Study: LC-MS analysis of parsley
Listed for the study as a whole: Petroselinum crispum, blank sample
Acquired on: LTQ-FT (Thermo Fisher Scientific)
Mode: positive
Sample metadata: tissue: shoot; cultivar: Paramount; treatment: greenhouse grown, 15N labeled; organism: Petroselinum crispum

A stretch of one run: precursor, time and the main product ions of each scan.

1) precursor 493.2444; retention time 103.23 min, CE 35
463.451:10 451.335:30 439.449:100 438.833:20 395.242:11 383.210:15 363.169:24 337.210:15 231.193:57 224.062:10

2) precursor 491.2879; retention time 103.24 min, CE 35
383.903:54 382.947:59 381.921:40 381.010:14 340.905:14 254.038:61 252.988:100 252.092:53 251.193:56 208.995:12

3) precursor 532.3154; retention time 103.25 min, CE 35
424.787:31 382.708:5 294.832:23 263.014:21 251.006:39 234.961:4 207.068:100 191.044:5 162.981:40 159.131:4

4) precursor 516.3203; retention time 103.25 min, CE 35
498.671:28 481.654:54 473.336:35 471.438:26 417.430:36 387.150:40 381.016:56 362.434:27 252.074:100 251.105:89

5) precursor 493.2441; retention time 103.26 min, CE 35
477.178:48 476.410:32 451.518:43 439.103:100 437.169:93 435.940:42 337.254:64 240.899:49 231.049:39 223.272:36

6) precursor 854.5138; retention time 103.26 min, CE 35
602.112:40 539.011:50 494.904:100 451.063:38 364.865:36 336.953:37 320.944:43 293.015:37 278.902:38 276.980:80

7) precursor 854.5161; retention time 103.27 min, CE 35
602.205:57 558.031:34 539.100:36 494.728:100 450.819:53 354.243:31 336.957:32 323.030:36 320.832:45 277.013:84

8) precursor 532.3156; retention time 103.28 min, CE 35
424.965:32 382.871:7 350.950:7 295.005:21 263.099:23 251.097:37 235.051:4 206.977:100 191.019:8 163.062:39

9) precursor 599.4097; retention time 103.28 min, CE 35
581.411:100 543.428:23 507.403:24 431.310:21 419.323:46 391.347:30 387.253:12 299.241:15 251.102:15 221.172:42

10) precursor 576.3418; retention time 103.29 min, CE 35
294.978:11 262.973:26 252.114:11 251.035:81 222.113:17 221.069:100 218.965:19 207.016:58 190.964:15 162.991:11

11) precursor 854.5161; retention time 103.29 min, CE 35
603.174:56 495.837:69 494.808:88 451.942:100 450.860:87 354.179:56 336.856:62 310.048:43 279.047:44 276.950:86

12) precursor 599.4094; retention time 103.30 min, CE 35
581.371:100 543.293:31 507.443:28 431.265:29 419.336:49 391.219:37 387.340:23 377.250:14 299.263:18 221.128:59

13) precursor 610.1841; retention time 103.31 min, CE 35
576.897:3 415.069:3 371.168:4 355.102:100 284.835:3 281.040:9 267.045:24 221.110:6

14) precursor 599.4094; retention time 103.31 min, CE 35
582.526:100 544.448:21 542.436:15 526.337:14 432.421:26 420.415:14 414.245:10 405.336:11 222.028:12 221.089:24

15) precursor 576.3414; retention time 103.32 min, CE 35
559.503:26 264.051:27 263.003:32 252.000:61 250.967:95 222.139:91 221.078:100 219.055:24 207.966:32 206.975:79

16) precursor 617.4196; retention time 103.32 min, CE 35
599.510:97 581.401:16 573.361:15 559.581:100 557.476:12 529.418:37 517.499:14 503.580:11 439.170:10 431.247:10

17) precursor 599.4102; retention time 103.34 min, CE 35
582.484:100 564.529:13 544.563:25 542.406:13 508.271:11 432.347:15 420.361:28 392.375:18 222.040:17 221.174:21

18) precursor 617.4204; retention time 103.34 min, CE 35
599.449:100 573.519:9 559.544:56 555.536:10 543.223:18 529.582:17 515.662:9 461.374:12 431.371:11 411.254:14

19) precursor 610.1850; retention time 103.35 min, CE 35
576.785:2 370.907:5 355.131:100 284.885:2 281.122:9 266.993:18 250.997:2 221.147:5

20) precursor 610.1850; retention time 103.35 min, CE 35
593.431:6 551.262:13 371.957:6 356.071:100 355.064:75 282.131:7 281.247:9 268.057:15 267.043:17 221.165:8

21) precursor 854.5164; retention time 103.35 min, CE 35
558.230:35 495.533:60 450.802:83 407.946:36 406.893:37 398.316:38 381.042:54 336.995:53 278.092:44 277.002:100

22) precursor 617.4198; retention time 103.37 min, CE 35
600.527:100 574.487:16 572.410:11 560.162:21 559.053:38 530.528:21 481.580:10 468.296:9 385.966:39 177.807:11

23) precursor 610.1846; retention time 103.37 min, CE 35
551.307:12 372.164:4 370.676:4 356.087:100 355.040:74 282.142:6 281.097:10 268.015:14 266.962:20 221.152:6

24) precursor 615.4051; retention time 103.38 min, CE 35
597.418:100 579.465:10 557.409:22 523.385:78 429.389:10 389.340:10 359.164:11 358.186:10 357.252:11 221.192:15

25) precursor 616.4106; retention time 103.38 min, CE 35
598.445:100 588.504:29 572.463:14 558.343:94 556.790:13 524.492:27 498.194:15 458.406:17 430.377:37 237.291:16

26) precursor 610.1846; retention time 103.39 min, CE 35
593.518:38 584.402:56 566.230:26 553.888:44 552.342:100 551.572:34 481.352:27 354.873:30 284.249:43 283.269:24

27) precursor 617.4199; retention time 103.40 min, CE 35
590.321:25 577.977:24 572.539:26 560.633:54 559.552:44 536.513:27 530.558:100 517.250:23 464.362:41 337.734:24

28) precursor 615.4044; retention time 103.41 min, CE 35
597.356:96 579.470:13 557.466:10 523.324:100 509.436:7 505.367:9 429.367:7 389.202:11 358.019:7 221.201:14

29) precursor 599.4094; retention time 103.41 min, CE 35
583.512:100 545.722:35 543.735:43 513.375:34 505.372:16 499.588:20 485.453:18 433.501:31 421.329:16 393.324:35

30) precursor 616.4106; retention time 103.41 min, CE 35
598.510:100 558.457:30 554.486:45 541.000:38 524.577:42 406.279:26 360.311:33 289.249:25 278.336:22 269.154:34

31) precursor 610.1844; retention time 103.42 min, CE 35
594.750:34 584.371:26 551.380:100 548.512:33 501.508:35 479.221:17 438.203:25 356.670:15 349.286:26 284.226:32

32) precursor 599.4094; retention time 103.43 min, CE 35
583.430:100 565.350:18 545.442:19 509.389:18 421.347:26 391.663:17 300.286:13 223.144:15 222.095:15 220.999:23

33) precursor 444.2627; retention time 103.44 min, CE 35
336.969:100 336.269:16 295.017:24 207.126:2 146.944:8

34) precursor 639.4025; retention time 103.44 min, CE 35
621.324:3 581.424:100 547.444:16 533.417:10 489.430:5 475.440:5 441.403:3

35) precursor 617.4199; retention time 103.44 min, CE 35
601.445:100 562.801:77 560.751:40 532.630:30 531.461:26 501.734:44 469.089:30 445.460:28 209.166:32 191.088:54

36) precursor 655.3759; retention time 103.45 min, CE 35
637.461:4 636.724:3 611.506:2 597.330:100 563.350:23 549.261:16 539.413:2 504.951:3 491.276:3 384.456:2

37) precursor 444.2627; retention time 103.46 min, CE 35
336.879:100 336.220:13 295.135:19 146.972:6

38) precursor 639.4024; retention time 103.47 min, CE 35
621.465:3 581.408:100 547.331:15 533.393:9 489.428:4 475.377:4 441.361:2

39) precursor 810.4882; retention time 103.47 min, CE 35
558.106:33 538.890:33 494.891:100 450.942:75 320.865:26 292.896:30 277.089:61 265.009:23 235.107:24 233.038:38

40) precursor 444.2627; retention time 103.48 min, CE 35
427.335:4 387.299:3 338.022:100 337.201:80 336.255:6 313.165:3 296.093:28 295.024:17 148.035:4 146.944:10

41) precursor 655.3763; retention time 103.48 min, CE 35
637.545:3 636.841:5 611.389:2 597.377:100 567.381:3 563.390:20 549.319:15 491.412:2 457.350:2 351.291:3

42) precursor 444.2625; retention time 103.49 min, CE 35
337.913:100 336.962:58 336.090:5 296.081:19 294.997:16 147.947:3 146.932:8

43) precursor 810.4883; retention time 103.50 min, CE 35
602.089:25 495.080:58 494.462:27 450.971:100 320.836:38 292.984:27 278.933:27 276.946:69 234.958:25 233.028:41

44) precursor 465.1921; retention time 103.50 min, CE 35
447.447:85 446.360:71 407.385:42 405.378:100 377.299:43 333.157:27 321.285:26 295.324:33 293.187:25 263.044:25

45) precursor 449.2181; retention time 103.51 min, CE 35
434.004:14 431.426:100 430.201:16 391.183:44 375.124:14 361.234:16 342.139:17 340.991:45 339.863:23 338.955:15

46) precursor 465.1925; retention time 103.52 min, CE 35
447.346:100 446.430:47 407.293:60 405.381:58 404.472:17 376.951:15 375.270:18 347.221:18 293.244:18 279.124:17

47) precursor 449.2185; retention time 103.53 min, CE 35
431.375:70 430.458:47 416.880:25 391.285:100 389.263:36 375.181:35 361.348:27 340.937:31 340.075:33 339.030:39

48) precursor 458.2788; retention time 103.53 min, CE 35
443.335:100 431.412:76 401.840:47 366.259:55 335.269:55 252.277:69 224.967:68 205.009:59 203.173:71 159.138:81

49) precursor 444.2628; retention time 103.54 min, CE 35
428.393:3 338.938:100 338.093:39 336.944:51 297.017:21 296.242:7 295.237:10 147.972:2 147.027:12

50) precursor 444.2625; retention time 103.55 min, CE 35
338.912:100 337.925:21 336.927:43 296.987:22 296.029:4 294.894:10 147.080:8

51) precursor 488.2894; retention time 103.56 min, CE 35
380.918:66 338.743:25 251.134:100 207.141:24 191.044:5 163.016:11 147.105:7

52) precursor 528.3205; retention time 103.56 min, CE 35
511.472:66 510.667:100 509.490:46 500.328:44 485.297:28 480.186:39 479.437:27 430.342:28 421.982:40 234.054:27

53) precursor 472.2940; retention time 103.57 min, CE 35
454.438:100 428.754:42 418.484:26 416.265:28 414.500:68 384.077:35 340.289:62 188.872:42 176.969:52 148.848:32

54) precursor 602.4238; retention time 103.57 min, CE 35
584.460:100 566.406:10 546.353:8 528.306:6 510.394:52 509.347:31 393.345:7 223.038:7 222.151:10 221.064:11

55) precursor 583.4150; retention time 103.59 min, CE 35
565.428:100 564.801:15 547.349:19 525.170:13 491.283:10 465.021:8 403.315:15 375.307:15 221.232:14 208.892:10

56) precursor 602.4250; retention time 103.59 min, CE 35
584.451:100 566.324:13 546.355:8 544.333:9 510.468:71 509.543:46 508.498:10 352.218:7 223.104:6 221.276:6

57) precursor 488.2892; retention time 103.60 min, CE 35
470.371:13 380.900:64 338.788:15 264.129:3 251.092:100 207.054:13 192.902:3 163.116:3 147.040:9 146.143:3

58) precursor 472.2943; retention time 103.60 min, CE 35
458.561:27 454.295:51 430.162:45 429.354:22 428.525:39 427.452:25 422.204:23 413.340:100 383.468:68 194.955:44

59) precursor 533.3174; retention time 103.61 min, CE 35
294.962:13 264.057:14 263.031:17 251.963:19 250.981:24 221.985:54 221.057:47 208.028:48 206.967:100 162.957:24

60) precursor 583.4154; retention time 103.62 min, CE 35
565.403:100 547.354:18 527.467:9 509.312:12 491.523:18 403.371:12 379.320:8 375.420:11 361.339:12 221.229:16

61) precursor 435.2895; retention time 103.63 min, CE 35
420.418:38 417.303:100 407.411:17 377.191:27 364.420:12 361.256:19 331.379:22 319.290:11 295.128:14 273.055:25

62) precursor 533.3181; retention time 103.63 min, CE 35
295.837:24 264.039:15 263.092:22 252.013:24 250.985:22 222.124:58 221.070:53 208.043:62 206.942:100 163.005:28

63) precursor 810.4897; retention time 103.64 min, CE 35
451.934:43 450.978:48 407.873:40 406.897:57 354.087:32 337.042:45 322.963:30 320.960:41 278.142:41 277.063:100

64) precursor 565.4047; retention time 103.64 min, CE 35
548.395:57 547.283:83 507.338:100 493.424:27 477.503:25 473.428:38 429.400:28 353.294:19 341.265:19 275.269:24

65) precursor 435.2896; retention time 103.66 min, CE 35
420.255:18 417.284:100 404.461:10 389.333:12 377.368:40 361.349:14 335.264:13 330.325:23 285.151:20 209.230:15

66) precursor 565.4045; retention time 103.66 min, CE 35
548.336:54 547.394:100 509.517:32 507.347:86 506.304:42 505.124:23 473.471:22 459.322:28 379.430:23 357.250:27

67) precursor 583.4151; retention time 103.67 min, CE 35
567.296:12 566.347:100 565.384:14 548.407:11 510.354:11 492.492:22 376.344:11 375.378:11 371.292:10 221.083:9

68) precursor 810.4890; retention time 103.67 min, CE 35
793.606:30 407.953:46 407.099:42 382.070:32 381.000:100 354.203:38 337.027:64 278.117:33 277.223:42 232.958:29

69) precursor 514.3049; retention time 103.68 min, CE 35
497.302:22 496.512:17 427.516:5 415.177:7 408.304:8 380.253:100 379.183:41 342.291:8 333.360:7 242.937:9

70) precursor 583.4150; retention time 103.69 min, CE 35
566.447:100 565.500:35 528.417:12 510.705:10 492.491:27 404.130:11 375.383:11 371.263:14 222.221:13 221.174:22

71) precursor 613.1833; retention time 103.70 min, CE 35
595.290:21 358.067:100 357.088:91 356.105:71 355.013:37 282.147:9 270.122:15 268.978:21 268.065:22 267.062:12

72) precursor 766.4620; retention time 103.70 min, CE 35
558.018:30 494.933:85 451.082:100 450.374:41 407.130:30 321.002:40 277.099:82 235.039:30 232.937:81 221.081:33

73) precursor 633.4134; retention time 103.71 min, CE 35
615.463:100 587.539:25 575.408:30 573.315:27 519.100:26 409.388:19 391.305:14 237.204:26 221.175:13 193.177:12

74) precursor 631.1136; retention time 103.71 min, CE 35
613.391:100 612.636:33 598.192:34 587.499:43 573.572:67 572.931:28 570.852:34 543.570:33 538.932:36 311.040:27

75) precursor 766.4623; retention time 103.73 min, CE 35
558.174:28 494.834:53 450.903:100 407.041:31 321.031:32 292.872:23 277.041:68 234.957:21 233.126:54 221.069:28

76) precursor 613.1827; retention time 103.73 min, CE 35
595.568:15 553.449:13 358.125:89 357.112:100 356.026:58 354.986:27 281.056:12 269.031:17 266.944:14 222.244:13

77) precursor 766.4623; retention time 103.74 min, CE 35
495.984:33 494.970:63 451.783:61 450.736:100 406.938:45 321.032:47 278.076:33 277.062:88 235.088:43 232.944:56

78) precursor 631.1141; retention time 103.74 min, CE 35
613.536:46 612.244:100 573.638:35 572.545:59 571.494:48 570.343:47 542.456:43 531.542:33 519.343:29 517.598:26

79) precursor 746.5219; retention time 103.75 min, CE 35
729.547:31 728.686:23 727.450:9 711.455:100 693.320:11 565.288:33 547.450:64 546.767:15 529.360:76 511.549:19

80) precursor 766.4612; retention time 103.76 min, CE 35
495.122:66 451.959:51 451.042:100 450.351:34 406.672:43 320.900:48 278.045:33 277.031:78 234.987:46 232.940:72

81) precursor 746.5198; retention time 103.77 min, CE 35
729.372:38 728.550:21 711.579:66 710.886:31 693.461:20 675.369:12 565.379:28 547.386:83 529.378:100 511.405:24

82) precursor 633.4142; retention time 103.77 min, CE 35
615.384:100 614.729:55 574.670:34 573.744:38 557.181:21 489.665:21 412.963:23 352.136:22 328.964:25 302.159:25

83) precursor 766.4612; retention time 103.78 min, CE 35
559.815:35 452.937:100 451.917:32 409.098:46 408.104:60 279.054:75 277.069:64 235.080:64 234.137:36 233.145:40

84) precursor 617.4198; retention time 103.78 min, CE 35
601.505:35 600.887:100 588.554:25 531.530:31 519.893:29 517.581:27 505.276:26 478.297:28 351.363:50 335.400:25

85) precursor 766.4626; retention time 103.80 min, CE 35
495.949:50 453.077:55 452.258:100 408.835:67 292.876:68 279.068:67 278.037:52 277.159:67 234.990:64 233.059:82

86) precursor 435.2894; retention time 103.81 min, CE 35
418.363:100 407.289:36 359.226:31 324.279:25 318.388:27 312.341:33 307.178:54 275.022:68 211.092:36 188.180:39

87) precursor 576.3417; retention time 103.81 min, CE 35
559.467:21 558.586:41 557.572:100 530.688:18 517.623:64 513.486:20 488.315:23 475.183:34 362.735:24 338.126:22

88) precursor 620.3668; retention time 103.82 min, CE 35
602.360:100 562.556:37 560.625:46 518.419:31 512.769:22 323.047:35 279.207:22 251.077:25 206.968:23 191.069:25

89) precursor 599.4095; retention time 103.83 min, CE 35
581.379:48 563.454:8 507.308:100 493.415:5 441.313:7 391.339:6 377.277:7 299.274:6 221.211:15 209.116:6

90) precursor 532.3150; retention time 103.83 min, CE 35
424.898:28 396.268:5 382.990:6 350.727:8 294.795:23 262.944:28 250.986:36 221.065:13 207.034:100 163.041:39

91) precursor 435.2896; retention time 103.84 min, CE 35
417.345:29 408.336:100 390.207:31 377.441:30 376.453:31 363.311:50 335.366:41 332.042:47 319.077:75 275.141:42

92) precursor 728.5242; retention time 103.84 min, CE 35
711.250:44 710.521:44 709.591:44 683.318:39 675.456:33 669.444:56 654.507:32 639.327:26 602.893:26 599.434:100

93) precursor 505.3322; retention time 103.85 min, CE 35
488.312:19 487.296:100 477.336:19 459.429:13 447.333:41 445.465:77 431.385:13 429.495:13 365.299:16 319.156:19

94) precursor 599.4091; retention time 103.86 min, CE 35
581.399:45 563.476:8 507.350:100 441.363:8 391.390:5 377.327:5 364.329:4 299.216:4 281.286:5 221.164:16

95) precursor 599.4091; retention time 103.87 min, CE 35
582.376:88 581.646:14 564.515:13 508.395:100 507.314:24 442.323:6 299.193:5 222.090:6 221.149:13 209.190:5

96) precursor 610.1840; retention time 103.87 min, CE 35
576.864:3 370.977:3 355.005:100 284.991:2 281.082:8 267.062:21 221.103:5

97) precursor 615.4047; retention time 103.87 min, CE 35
599.383:100 581.458:18 559.467:14 525.413:49 524.291:19 391.271:15 313.345:9 287.236:17 286.233:21 221.196:17

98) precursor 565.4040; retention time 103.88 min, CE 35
549.422:43 548.456:82 547.380:49 510.362:31 509.395:22 508.304:100 507.381:34 474.483:25 473.568:21 386.236:30

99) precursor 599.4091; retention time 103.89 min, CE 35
582.333:100 564.398:20 508.401:94 507.461:32 490.489:6 442.423:7 378.212:8 365.311:5 222.197:8 221.135:16

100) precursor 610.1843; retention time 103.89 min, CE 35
576.867:5 370.988:7 355.069:100 284.897:2 281.124:10 266.968:19 251.049:3 221.157:4
